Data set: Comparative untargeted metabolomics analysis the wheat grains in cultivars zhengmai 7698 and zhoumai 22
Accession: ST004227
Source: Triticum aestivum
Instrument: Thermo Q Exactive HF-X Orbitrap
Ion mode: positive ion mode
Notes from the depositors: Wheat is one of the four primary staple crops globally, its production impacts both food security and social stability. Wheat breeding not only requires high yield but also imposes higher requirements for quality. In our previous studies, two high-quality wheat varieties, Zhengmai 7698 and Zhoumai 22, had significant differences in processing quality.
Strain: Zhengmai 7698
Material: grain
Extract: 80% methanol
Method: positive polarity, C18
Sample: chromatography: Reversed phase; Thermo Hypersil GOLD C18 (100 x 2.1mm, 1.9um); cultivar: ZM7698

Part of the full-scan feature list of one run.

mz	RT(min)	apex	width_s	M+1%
184.0972	5.07	5.4e6	6	-
547.2897	5.07	3.9e6	5	37
162.0552	5.07	3.8e6	10	-
427.1213	5.07	3.8e6	7	-
264.0822	5.07	3.8e6	5	-
251.1393	5.08	1.2e7	6	16
303.1053	5.09	1.6e7	8	12
252.0730	5.09	1.4e7	6	8
368.1204	5.09	9.5e6	5	-
185.0422	5.09	7.2e6	7	-
137.0574	5.09	3.9e6	5	-
405.1370	5.10	2.3e7	6	15
353.1821	5.10	3.3e6	5	-
383.0951	5.11	1.5e7	5	17
391.1046	5.11	1.1e7	5	34
130.0976	5.11	1.1e7	5	-
675.2114	5.11	5.5e6	6	34
355.1139	5.11	5.0e6	5	-
377.0958	5.11	3.9e6	5	-
213.0763	5.11	3.8e6	8	-
147.0441	5.12	1.1e7	8	10
235.1444	5.12	8.7e6	6	16
235.0580	5.12	6.4e6	6	-
136.1122	5.12	5.1e6	14	-
230.0427	5.12	3.7e6	5	-
195.0659	5.12	3.4e6	7	-
383.2291	5.13	1.2e7	5	18
365.0879	5.13	7.9e6	5	15
270.1652	5.13	6.6e6	5	36
645.2005	5.13	6.2e6	8	27
393.2862	5.13	5.9e6	5	25
154.0500	5.13	5.2e6	5	-
273.1348	5.13	4.4e6	5	-
349.2600	5.13	3.8e6	5	-
191.0706	5.13	3.7e6	6	-
375.2393	5.13	3.7e6	5	-
569.3338	5.14	1.3e7	5	30
561.3052	5.14	1.1e7	6	33
403.1216	5.14	5.1e6	6	-
185.0812	5.15	2.6e7	5	10
